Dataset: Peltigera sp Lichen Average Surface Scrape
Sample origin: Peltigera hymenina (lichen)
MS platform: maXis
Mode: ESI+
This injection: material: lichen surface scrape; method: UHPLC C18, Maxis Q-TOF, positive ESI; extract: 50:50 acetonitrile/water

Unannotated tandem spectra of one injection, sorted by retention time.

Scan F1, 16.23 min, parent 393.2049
{"mass_to_charge": [129.983, 142.000, 148.130, 157.105, 157.875, 158.108, 166.952, 170.102, 195.117, 226.944, 271.197, 280.128, 298.103, 298.134, 303.238, 305.221, 311.231, 318.183, 318.275, 327.866, 331.248, 338.130, 346.789, 354.241, 367.218, 375.306, 377.310, 391.277],
 "I": [36, 33, 45, 45, 34, 44, 49, 36, 41, 41, 37, 41, 34, 46, 42, 35, 37, 42, 43, 43, 45, 36, 38, 42, 40, 100, 34, 36]}

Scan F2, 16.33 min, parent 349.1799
{"mass_to_charge": [144.999, 165.109, 169.082, 194.110, 213.238, 236.048, 242.250, 295.068, 311.180, 315.814, 349.182],
 "I": [6, 7, 6, 9, 8, 6, 6, 8, 6, 7, 100]}

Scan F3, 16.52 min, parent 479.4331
{"mass_to_charge": [99.061, 100.070, 125.106, 125.134, 127.027, 149.139, 167.125, 225.136, 239.216, 259.169, 281.262, 310.090, 321.323, 321.853, 335.988, 346.240, 369.819, 400.249, 421.371, 423.374, 426.964, 453.987, 461.428, 462.425, 477.168, 477.299, 477.407, 479.439],
 "I": [8, 9, 19, 8, 7, 11, 7, 23, 8, 10, 8, 9, 14, 8, 9, 8, 8, 9, 18, 13, 9, 8, 67, 16, 9, 13, 8, 100]}

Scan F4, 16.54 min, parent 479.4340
{"mass_to_charge": [108.080, 125.108, 126.109, 140.071, 174.088, 196.101, 198.046, 209.100, 221.090, 313.079, 321.332, 323.225, 334.722, 419.087, 421.356, 422.368, 422.877, 424.381, 433.237, 444.348, 461.427, 462.431, 463.436, 463.479, 465.426, 476.327, 476.853, 479.438],
 "I": [8, 16, 6, 8, 7, 7, 7, 7, 9, 7, 13, 7, 7, 7, 7, 9, 8, 8, 7, 7, 88, 31, 6, 7, 7, 7, 9, 100]}

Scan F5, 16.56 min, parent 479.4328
{"mass_to_charge": [125.109, 126.111, 128.947, 168.072, 181.149, 193.185, 217.127, 225.144, 229.158, 301.047, 321.321, 333.020, 334.220, 343.238, 351.809, 365.711, 421.358, 422.356, 423.366, 440.772, 441.293, 443.349, 461.429, 462.432, 463.419, 477.416, 477.657, 479.439],
 "I": [12, 6, 6, 6, 7, 6, 7, 20, 7, 8, 8, 6, 6, 6, 7, 7, 8, 6, 8, 6, 6, 7, 96, 26, 9, 9, 6, 100]}

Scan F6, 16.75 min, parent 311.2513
{"mass_to_charge": [101.984, 111.120, 137.098, 138.966, 195.923, 219.168, 221.152, 226.197, 254.296, 257.042, 264.903, 307.665, 309.128, 309.202, 309.262, 311.256],
 "I": [4, 6, 4, 5, 7, 5, 5, 7, 5, 5, 5, 7, 4, 38, 5, 100]}

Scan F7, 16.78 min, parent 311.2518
{"mass_to_charge": [95.993, 150.159, 158.962, 170.210, 187.115, 196.955, 201.910, 202.128, 220.753, 221.158, 226.252, 236.885, 254.178, 262.792, 281.979, 291.082, 304.049, 305.825, 307.006, 309.203, 311.256],
 "I": [6, 4, 4, 6, 4, 5, 4, 4, 5, 4, 3, 6, 4, 4, 5, 5, 5, 4, 4, 36, 100]}

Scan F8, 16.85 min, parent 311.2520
{"mass_to_charge": [62.968, 67.943, 69.013, 142.962, 149.044, 151.035, 165.049, 190.086, 191.003, 213.128, 214.088, 221.036, 221.151, 240.803, 245.093, 257.891, 259.296, 263.916, 269.052, 276.696, 284.887, 289.068, 293.242, 295.147, 304.309, 308.154, 309.202, 311.254],
 "I": [3, 3, 3, 3, 3, 3, 3, 3, 3, 3, 3, 3, 10, 3, 3, 3, 3, 3, 4, 3, 4, 3, 3, 3, 3, 3, 65, 100]}

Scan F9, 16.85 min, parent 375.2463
{"mass_to_charge": [125.127, 157.097, 173.047, 217.076, 236.278, 251.179, 267.000, 287.017, 305.162, 309.204, 310.224, 311.183, 341.132, 355.221, 357.054, 369.867, 375.249],
 "I": [6, 7, 6, 6, 7, 6, 5, 8, 9, 5, 8, 7, 7, 5, 5, 6, 100]}

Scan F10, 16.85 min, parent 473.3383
{"mass_to_charge": [151.035, 156.963, 157.110, 168.917, 169.181, 177.166, 186.095, 188.965, 208.979, 226.953, 240.957, 259.957, 309.157, 341.220, 352.888, 355.255, 375.242, 389.015, 390.004, 391.011, 391.995, 408.688, 426.025, 429.367, 473.344],
 "I": [7, 8, 8, 6, 7, 7, 6, 7, 6, 7, 7, 6, 7, 7, 6, 7, 12, 7, 8, 5, 7, 7, 6, 7, 100]}

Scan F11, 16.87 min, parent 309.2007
{"mass_to_charge": [58.916, 97.895, 109.101, 149.028, 151.036, 158.909, 165.057, 189.929, 201.085, 209.008, 215.222, 221.155, 246.157, 246.298, 249.123, 258.995, 268.055, 276.905, 291.254, 293.866, 301.134, 302.943, 307.174, 309.204],
 "I": [2, 2, 2, 3, 2, 2, 2, 2, 2, 2, 2, 3, 2, 2, 2, 2, 2, 2, 2, 2, 2, 2, 4, 100]}

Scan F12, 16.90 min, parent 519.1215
{"mass_to_charge": [109.063, 130.850, 160.166, 165.056, 166.060, 172.911, 172.979, 173.020, 187.036, 188.038, 205.048, 207.036, 210.074, 224.062, 236.125, 248.066, 267.195, 285.008, 320.850, 335.256, 337.068, 338.065, 355.087, 356.080, 372.153, 415.040, 503.452, 517.375],
 "I": [6, 6, 8, 12, 6, 6, 6, 79, 100, 15, 24, 6, 6, 6, 6, 6, 6, 6, 6, 9, 18, 6, 9, 6, 6, 6, 6, 21]}

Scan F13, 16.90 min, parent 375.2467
{"mass_to_charge": [80.992, 141.072, 145.100, 191.184, 197.136, 239.101, 251.176, 253.198, 273.165, 288.720, 305.151, 309.194, 315.234, 330.193, 350.310, 357.054, 373.090, 373.155, 375.251],
 "I": [4, 4, 5, 5, 9, 5, 4, 5, 4, 6, 4, 8, 4, 5, 4, 5, 5, 4, 100]}

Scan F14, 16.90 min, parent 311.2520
{"mass_to_charge": [62.095, 67.058, 92.971, 111.043, 148.131, 153.859, 165.054, 165.799, 170.083, 191.009, 193.080, 196.098, 207.921, 219.911, 220.082, 221.147, 237.838, 239.012, 280.920, 296.033, 300.177, 302.742, 308.825, 309.135, 309.205, 311.256],
 "I": [3, 3, 3, 2, 2, 3, 5, 3, 2, 3, 2, 2, 2, 3, 3, 4, 3, 3, 2, 3, 2, 2, 3, 3, 58, 100]}

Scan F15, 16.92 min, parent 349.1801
{"mass_to_charge": [56.064, 95.876, 127.955, 134.960, 175.942, 190.006, 219.840, 233.195, 244.928, 252.031, 287.271, 304.264, 306.113, 309.196, 309.227, 319.105, 346.361, 347.169, 347.271, 349.182],
 "I": [4, 4, 5, 4, 5, 5, 5, 4, 4, 4, 4, 5, 5, 9, 4, 4, 5, 6, 4, 100]}

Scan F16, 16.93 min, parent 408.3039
{"mass_to_charge": [131.080, 149.131, 163.068, 175.145, 190.168, 192.182, 201.161, 201.780, 204.074, 226.955, 238.898, 239.160, 248.149, 271.241, 277.173, 279.192, 296.252, 309.199, 311.270, 312.248, 323.282, 339.245, 346.224, 364.300, 367.227, 383.686, 387.293, 408.305],
 "I": [6, 7, 7, 6, 6, 16, 8, 7, 8, 7, 6, 7, 6, 6, 6, 6, 6, 8, 6, 7, 7, 8, 6, 6, 7, 6, 6, 100]}

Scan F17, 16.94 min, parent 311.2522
{"mass_to_charge": [61.093, 99.930, 105.066, 115.078, 142.002, 149.022, 151.039, 159.057, 161.947, 165.052, 189.105, 195.917, 201.936, 205.130, 224.037, 239.022, 252.057, 257.866, 258.090, 268.042, 307.167, 308.994, 309.131, 309.202, 311.255],
 "I": [2, 2, 2, 3, 2, 2, 4, 2, 2, 6, 2, 2, 2, 2, 2, 2, 2, 2, 2, 2, 3, 3, 2, 22, 100]}

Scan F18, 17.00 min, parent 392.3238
{"mass_to_charge": [133.105, 139.109, 140.904, 149.022, 157.107, 172.109, 181.082, 206.191, 207.158, 208.168, 223.136, 229.164, 231.208, 238.292, 241.201, 294.210, 309.220, 313.212, 322.055, 323.213, 341.985, 348.226, 365.303, 374.309, 375.306, 376.175, 390.275, 392.324],
 "I": [12, 14, 14, 18, 17, 13, 13, 18, 13, 11, 13, 15, 19, 13, 12, 12, 14, 17, 12, 13, 12, 13, 12, 13, 14, 15, 15, 100]}

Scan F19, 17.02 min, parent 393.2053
{"mass_to_charge": [100.989, 145.107, 150.168, 158.964, 161.122, 173.113, 207.164, 211.131, 212.144, 225.025, 236.995, 242.855, 255.058, 264.084, 266.187, 269.229, 276.192, 288.179, 308.706, 327.245, 329.246, 335.308, 344.870, 345.221, 346.242, 366.797, 375.308, 391.196],
 "I": [55, 56, 56, 50, 69, 57, 98, 46, 69, 60, 62, 50, 48, 50, 65, 55, 100, 52, 49, 67, 54, 50, 87, 57, 46, 49, 67, 48]}

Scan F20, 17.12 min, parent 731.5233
{"mass_to_charge": [145.964, 164.860, 184.073, 194.186, 231.215, 255.927, 262.190, 282.806, 301.145, 320.683, 351.656, 352.224, 366.988, 377.266, 378.268, 379.270, 380.280, 416.334, 434.386, 442.237, 443.145, 499.891, 533.414, 632.320, 664.433, 682.818, 729.443, 731.513],
 "I": [5, 6, 7, 6, 5, 6, 5, 5, 6, 5, 5, 6, 6, 100, 37, 5, 5, 5, 5, 5, 5, 5, 5, 5, 5, 6, 5, 15]}

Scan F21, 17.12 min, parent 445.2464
{"mass_to_charge": [109.101, 151.146, 155.012, 155.126, 169.117, 173.073, 191.067, 193.128, 226.953, 235.163, 242.921, 253.938, 298.938, 324.200, 343.287, 344.261, 377.265, 378.171, 378.268, 379.281, 404.204, 416.204, 417.033, 427.335, 428.293, 430.293, 431.198, 443.302],
 "I": [7, 7, 5, 6, 7, 8, 6, 7, 5, 6, 6, 10, 6, 7, 6, 7, 100, 5, 28, 13, 5, 6, 6, 7, 6, 5, 6, 10]}

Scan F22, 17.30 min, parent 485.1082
{"mass_to_charge": [115.077, 127.090, 151.034, 159.123, 161.027, 187.137, 207.028, 210.141, 225.119, 327.279, 333.207, 345.148, 349.182, 385.972, 390.313, 433.960, 439.671, 441.300, 443.294, 443.330, 459.534, 475.370, 482.283, 482.313, 482.788, 483.307, 483.370, 485.113],
 "I": [2, 2, 2, 2, 2, 2, 2, 3, 2, 3, 3, 2, 3, 2, 2, 3, 2, 4, 3, 2, 2, 2, 2, 3, 3, 3, 6, 100]}

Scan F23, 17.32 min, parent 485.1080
{"mass_to_charge": [129.990, 132.986, 159.116, 189.169, 202.157, 248.983, 271.958, 314.226, 322.840, 357.380, 377.259, 417.180, 425.658, 447.405, 452.420, 461.008, 482.281, 482.492, 482.791, 483.296, 483.361, 485.115],
 "I": [3, 3, 3, 3, 3, 4, 4, 3, 3, 3, 3, 3, 3, 3, 3, 3, 10, 4, 3, 3, 3, 100]}

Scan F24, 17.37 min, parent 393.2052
{"mass_to_charge": [113.142, 120.153, 121.856, 123.118, 145.107, 149.025, 169.101, 179.140, 185.998, 237.016, 251.832, 260.031, 267.182, 301.106, 315.254, 323.201, 324.195, 326.112, 332.291, 345.236, 351.037, 355.220, 355.289, 362.195, 376.315, 390.359, 391.339, 393.208],
 "I": [4, 4, 6, 4, 4, 6, 4, 4, 4, 4, 4, 4, 5, 4, 4, 6, 4, 4, 4, 4, 4, 13, 4, 5, 4, 4, 4, 100]}

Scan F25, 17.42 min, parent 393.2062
{"mass_to_charge": [149.024, 150.027, 155.093, 167.029, 168.034, 183.112, 188.233, 203.151, 207.136, 226.946, 229.192, 231.200, 233.126, 255.001, 261.168, 268.267, 269.190, 286.836, 293.130, 295.284, 295.883, 317.291, 323.193, 323.894, 375.304, 387.822, 391.289, 393.209],
 "I": [35, 8, 8, 17, 7, 7, 7, 7, 6, 8, 6, 7, 8, 9, 7, 8, 6, 9, 6, 9, 10, 14, 8, 7, 6, 7, 10, 100]}

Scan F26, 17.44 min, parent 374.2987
{"mass_to_charge": [101.060, 149.917, 217.084, 219.174, 291.881, 305.172, 311.282, 315.148, 331.895, 349.141, 358.275, 371.159, 371.305, 372.180, 374.304],
 "I": [7, 6, 7, 7, 7, 8, 7, 5, 6, 6, 7, 5, 7, 6, 100]}

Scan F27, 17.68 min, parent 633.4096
{"mass_to_charge": [117.087, 156.205, 158.967, 186.122, 233.173, 239.116, 253.021, 255.009, 269.006, 283.015, 301.136, 314.923, 321.120, 359.004, 362.921, 364.930, 369.304, 427.274, 498.887, 524.330, 564.819, 568.871, 599.366, 613.405, 620.555, 631.113, 631.414, 633.412],
 "I": [7, 6, 7, 8, 6, 8, 7, 6, 12, 8, 7, 6, 6, 6, 10, 7, 7, 6, 9, 7, 6, 6, 6, 6, 7, 20, 6, 100]}

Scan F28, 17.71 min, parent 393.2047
{"mass_to_charge": [149.032, 149.883, 161.134, 176.142, 177.847, 184.889, 196.971, 199.921, 237.163, 247.182, 251.179, 264.171, 298.896, 317.283, 323.088, 323.195, 324.206, 326.000, 336.300, 347.205, 349.166, 355.082, 372.375, 380.228, 383.195, 391.194, 391.325, 393.207],
 "I": [7, 4, 6, 5, 6, 6, 5, 4, 7, 5, 5, 5, 5, 5, 5, 33, 4, 6, 6, 7, 7, 6, 7, 5, 4, 4, 4, 100]}

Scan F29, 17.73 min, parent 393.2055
{"mass_to_charge": [64.943, 134.018, 149.029, 193.205, 206.830, 207.170, 261.053, 261.124, 265.179, 297.237, 307.124, 315.249, 318.118, 323.194, 324.201, 347.180, 347.206, 351.167, 358.203, 359.745, 366.374, 374.145, 375.312, 391.241, 393.209],
 "I": [4, 4, 5, 5, 5, 5, 5, 5, 5, 4, 5, 5, 4, 23, 6, 5, 5, 5, 5, 4, 5, 5, 4, 6, 100]}

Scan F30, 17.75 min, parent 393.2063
{"mass_to_charge": [91.896, 111.116, 125.138, 136.119, 163.020, 165.088, 179.167, 184.897, 235.148, 277.141, 287.035, 309.158, 317.284, 323.195, 324.197, 325.207, 347.197, 375.314, 379.321, 383.258, 391.299, 391.327, 393.209],
 "I": [6, 6, 7, 5, 6, 6, 5, 5, 5, 5, 5, 5, 5, 12, 7, 5, 5, 6, 5, 7, 5, 8, 100]}

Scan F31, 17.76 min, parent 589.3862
{"mass_to_charge": [124.874, 173.050, 173.079, 174.091, 193.083, 222.148, 297.107, 314.165, 325.261, 379.197, 413.188, 442.266, 456.318, 465.329, 473.786, 511.204, 512.320, 519.341, 529.738, 545.214, 553.887, 555.346, 555.852, 556.354, 572.373, 587.465, 587.524, 589.393],
 "I": [7, 6, 9, 8, 6, 6, 7, 7, 6, 5, 7, 7, 6, 8, 6, 11, 6, 7, 6, 8, 7, 9, 6, 8, 6, 6, 7, 100]}

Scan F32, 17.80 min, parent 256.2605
{"mass_to_charge": [66.925, 80.115, 83.013, 106.042, 119.896, 125.150, 130.128, 131.110, 142.815, 144.133, 149.061, 149.097, 157.995, 160.166, 168.876, 171.973, 175.143, 204.817, 213.925, 234.035, 237.214, 246.970, 250.924, 253.148, 254.246, 256.263],
 "I": [3, 3, 2, 2, 2, 3, 3, 3, 3, 2, 3, 2, 3, 2, 3, 2, 2, 3, 2, 3, 3, 3, 3, 3, 3, 100]}

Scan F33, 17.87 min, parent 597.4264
{"mass_to_charge": [173.076, 211.094, 226.956, 254.112, 268.965, 281.046, 284.126, 310.311, 353.162, 355.080, 360.078, 375.930, 408.199, 409.213, 411.253, 435.377, 436.380, 439.217, 440.263, 449.495, 493.385, 505.246, 513.276, 538.326, 547.403, 551.354, 579.452, 595.373],
 "I": [49, 46, 45, 49, 44, 42, 42, 44, 49, 53, 47, 47, 52, 46, 66, 100, 49, 47, 47, 44, 51, 47, 43, 46, 44, 48, 48, 52]}

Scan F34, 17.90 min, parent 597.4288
{"mass_to_charge": [139.042, 173.071, 194.095, 200.888, 226.965, 241.200, 281.840, 305.160, 320.869, 327.135, 343.125, 348.232, 357.064, 390.297, 409.204, 410.294, 429.213, 435.385, 440.231, 440.268, 449.926, 455.227, 462.351, 505.613, 513.183, 551.185, 595.375, 597.433],
 "I": [9, 18, 11, 7, 7, 8, 8, 8, 7, 8, 7, 8, 7, 7, 8, 8, 7, 7, 7, 8, 11, 8, 7, 9, 8, 9, 7, 100]}

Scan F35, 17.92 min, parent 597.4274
{"mass_to_charge": [57.007, 174.083, 184.102, 211.094, 266.110, 267.114, 289.197, 339.132, 339.282, 351.220, 370.167, 395.207, 423.246, 430.915, 438.247, 439.235, 445.352, 455.228, 518.293, 537.323, 557.322, 583.425, 584.272, 588.943, 595.276, 595.376, 595.492, 597.432],
 "I": [8, 7, 7, 7, 7, 6, 7, 6, 6, 9, 6, 6, 9, 7, 11, 20, 6, 7, 6, 7, 7, 6, 7, 6, 7, 9, 6, 100]}

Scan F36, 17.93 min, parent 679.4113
{"mass_to_charge": [200.953, 219.177, 226.947, 261.130, 262.260, 265.098, 355.072, 372.173, 440.388, 466.845, 499.588, 518.470, 526.276, 534.425, 547.866, 577.350, 587.485, 597.435, 614.302, 641.360, 643.398, 656.479, 658.679, 675.498, 676.499, 677.387, 677.429, 679.415],
 "I": [4, 4, 3, 4, 4, 5, 4, 4, 4, 5, 4, 3, 4, 3, 4, 5, 3, 6, 5, 4, 4, 3, 3, 3, 4, 6, 11, 100]}

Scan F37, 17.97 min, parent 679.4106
{"mass_to_charge": [109.102, 122.940, 146.114, 173.072, 200.950, 251.108, 274.053, 323.182, 337.147, 338.277, 362.975, 371.169, 380.259, 401.222, 451.821, 462.331, 491.581, 578.899, 595.257, 626.661, 628.720, 642.525, 643.468, 648.445, 658.427, 676.667, 677.427, 677.511],
 "I": [26, 25, 27, 31, 31, 27, 24, 29, 28, 24, 26, 23, 32, 47, 30, 27, 29, 31, 24, 24, 26, 28, 23, 25, 24, 25, 100, 31]}

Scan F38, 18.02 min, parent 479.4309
{"mass_to_charge": [125.116, 164.020, 195.092, 210.126, 215.184, 216.207, 245.181, 287.116, 321.327, 355.225, 356.236, 356.411, 371.868, 377.253, 418.284, 421.359, 423.368, 437.210, 439.477, 441.307, 445.779, 460.399, 461.424, 462.432, 468.191, 477.200, 477.424, 477.835],
 "I": [26, 34, 28, 25, 27, 30, 25, 24, 53, 34, 29, 31, 27, 24, 26, 60, 26, 27, 31, 24, 33, 31, 100, 41, 24, 25, 27, 27]}

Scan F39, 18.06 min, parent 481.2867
{"mass_to_charge": [174.934, 181.079, 217.106, 226.125, 227.153, 237.077, 238.218, 248.030, 261.132, 277.962, 310.281, 311.144, 355.219, 393.813, 395.775, 419.248, 421.366, 423.356, 425.371, 441.288, 461.430, 462.422, 464.451, 478.405, 479.285, 479.343, 479.436, 481.291],
 "I": [3, 3, 4, 3, 4, 3, 3, 3, 3, 3, 3, 3, 8, 3, 3, 3, 4, 3, 3, 5, 15, 5, 3, 4, 5, 4, 45, 100]}

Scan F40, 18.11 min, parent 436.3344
{"mass_to_charge": [83.085, 97.050, 124.122, 149.021, 184.884, 189.022, 204.079, 258.895, 275.201, 277.786, 280.174, 282.995, 323.202, 334.251, 357.364, 358.359, 368.945, 370.812, 373.246, 382.345, 392.964, 403.361, 410.137, 420.235, 422.200, 429.164, 433.270, 436.337],
 "I": [1, 1, 1, 2, 1, 2, 1, 2, 1, 1, 1, 2, 1, 1, 4, 1, 1, 1, 1, 1, 1, 1, 1, 1, 1, 1, 1, 100]}

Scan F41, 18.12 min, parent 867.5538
{"mass_to_charge": [146.983, 151.084, 179.001, 203.130, 226.945, 244.924, 315.159, 320.866, 327.294, 369.178, 391.128, 435.957, 436.252, 436.338, 437.342, 437.729, 452.320, 455.267, 455.309, 456.260, 457.306, 566.893, 591.236, 661.795, 784.668, 865.534, 865.715, 867.550],
 "I": [7, 6, 9, 6, 9, 7, 7, 7, 6, 6, 7, 7, 8, 100, 50, 6, 18, 6, 17, 6, 8, 7, 7, 6, 7, 9, 13, 42]}

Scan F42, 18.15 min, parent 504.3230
{"mass_to_charge": [214.875, 219.111, 265.947, 300.974, 304.006, 329.770, 346.109, 392.173, 392.677, 400.792, 401.342, 411.183, 424.240, 436.338, 436.419, 437.125, 437.225, 437.341, 438.287, 438.346, 445.392, 461.338, 463.281, 483.359, 501.261, 501.331, 502.337, 504.322],
 "I": [5, 6, 7, 5, 6, 5, 5, 6, 5, 5, 5, 5, 5, 100, 6, 6, 12, 49, 7, 7, 6, 5, 5, 5, 6, 10, 15, 12]}

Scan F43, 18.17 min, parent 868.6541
{"mass_to_charge": [81.003, 146.979, 158.961, 190.902, 213.010, 226.956, 263.953, 283.701, 299.166, 325.211, 351.153, 387.248, 436.247, 436.341, 437.342, 438.351, 452.315, 455.180, 455.305, 456.309, 457.089, 457.292, 474.346, 496.334, 570.447, 803.485, 865.746, 866.705],
 "I": [6, 7, 6, 6, 5, 8, 7, 7, 5, 5, 5, 6, 6, 100, 25, 13, 8, 6, 8, 10, 5, 8, 6, 7, 5, 7, 11, 7]}

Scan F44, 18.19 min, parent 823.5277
{"mass_to_charge": [104.069, 158.965, 173.976, 211.109, 226.944, 261.134, 325.219, 337.136, 350.356, 353.234, 379.303, 394.314, 405.947, 407.348, 411.326, 413.226, 414.339, 436.338, 461.173, 469.357, 470.388, 552.129, 557.389, 635.398, 686.454, 713.407, 778.559, 821.596],
 "I": [47, 53, 49, 48, 55, 55, 100, 67, 51, 51, 47, 49, 58, 55, 47, 60, 52, 65, 53, 51, 51, 64, 49, 57, 52, 51, 53, 49]}

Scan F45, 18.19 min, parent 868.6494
{"mass_to_charge": [90.973, 125.157, 172.143, 174.081, 246.077, 325.210, 335.226, 361.856, 393.206, 413.379, 419.333, 421.292, 436.339, 437.341, 441.298, 447.299, 455.312, 457.291, 458.289, 459.334, 510.319, 561.399, 621.463, 627.431, 637.476, 797.966, 865.753, 865.840],
 "I": [6, 7, 6, 6, 6, 10, 6, 6, 7, 7, 7, 6, 100, 33, 7, 6, 25, 14, 10, 6, 6, 6, 6, 6, 7, 6, 19, 9]}

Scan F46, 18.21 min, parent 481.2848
{"mass_to_charge": [102.959, 143.105, 167.034, 167.062, 173.080, 185.068, 217.106, 225.138, 227.159, 261.139, 296.150, 321.328, 347.666, 355.237, 362.297, 394.399, 406.359, 410.203, 416.341, 421.355, 422.363, 423.364, 442.357, 461.429, 461.972, 462.431, 479.330, 479.438],
 "I": [10, 7, 7, 7, 8, 7, 13, 8, 7, 10, 8, 34, 10, 8, 8, 8, 8, 9, 7, 23, 8, 12, 8, 40, 9, 19, 16, 100]}

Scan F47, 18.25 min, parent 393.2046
{"mass_to_charge": [45.067, 83.986, 126.134, 149.020, 167.936, 174.804, 174.925, 180.098, 205.892, 207.102, 226.965, 229.756, 294.188, 305.043, 325.213, 325.276, 326.219, 366.234, 379.427, 385.010, 386.328, 391.241, 391.272, 391.325, 393.210],
 "I": [5, 4, 4, 4, 3, 4, 4, 4, 4, 4, 4, 4, 5, 4, 14, 4, 3, 4, 4, 4, 4, 3, 4, 5, 100]}

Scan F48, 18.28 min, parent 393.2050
{"mass_to_charge": [66.003, 141.074, 165.199, 173.074, 183.883, 196.006, 198.149, 219.188, 233.828, 236.162, 245.118, 246.038, 251.046, 253.170, 255.029, 256.197, 265.275, 267.168, 277.040, 311.246, 313.180, 325.216, 337.875, 343.211, 377.342, 378.321, 390.259, 393.207],
 "I": [6, 4, 5, 8, 4, 4, 4, 5, 4, 4, 4, 4, 4, 4, 5, 4, 4, 4, 4, 4, 4, 5, 4, 4, 4, 4, 4, 100]}

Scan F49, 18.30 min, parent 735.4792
{"mass_to_charge": [98.911, 158.966, 204.078, 213.057, 226.952, 236.145, 269.949, 293.018, 303.755, 308.155, 362.913, 382.437, 388.851, 436.263, 455.298, 474.371, 477.728, 480.355, 498.384, 498.926, 500.397, 503.114, 509.082, 584.882, 692.959, 709.518, 733.529, 735.478],
 "I": [9, 13, 10, 9, 12, 7, 7, 9, 7, 8, 7, 8, 8, 8, 7, 13, 7, 7, 9, 7, 9, 7, 8, 9, 7, 7, 14, 100]}

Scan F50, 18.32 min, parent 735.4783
{"mass_to_charge": [123.990, 158.973, 184.892, 205.164, 217.105, 226.951, 236.147, 362.929, 402.836, 408.705, 425.159, 432.926, 474.381, 482.384, 496.328, 499.797, 500.215, 512.311, 551.281, 554.341, 561.025, 597.172, 692.477, 700.524, 731.486, 731.696, 733.516, 735.484],
 "I": [5, 4, 4, 4, 7, 11, 7, 6, 4, 5, 4, 5, 7, 5, 4, 4, 6, 5, 4, 5, 4, 4, 4, 4, 6, 6, 4, 100]}

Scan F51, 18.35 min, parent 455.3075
{"mass_to_charge": [153.124, 158.967, 161.056, 177.129, 226.212, 229.207, 246.176, 252.872, 311.268, 315.167, 371.193, 371.235, 372.170, 377.954, 386.174, 388.245, 393.224, 394.225, 397.242, 413.188, 413.317, 423.275, 434.455, 451.377, 452.242, 453.316, 453.351, 455.313],
 "I": [5, 7, 6, 5, 7, 6, 5, 7, 5, 5, 6, 5, 7, 6, 6, 6, 6, 6, 5, 12, 6, 6, 6, 6, 5, 12, 11, 100]}
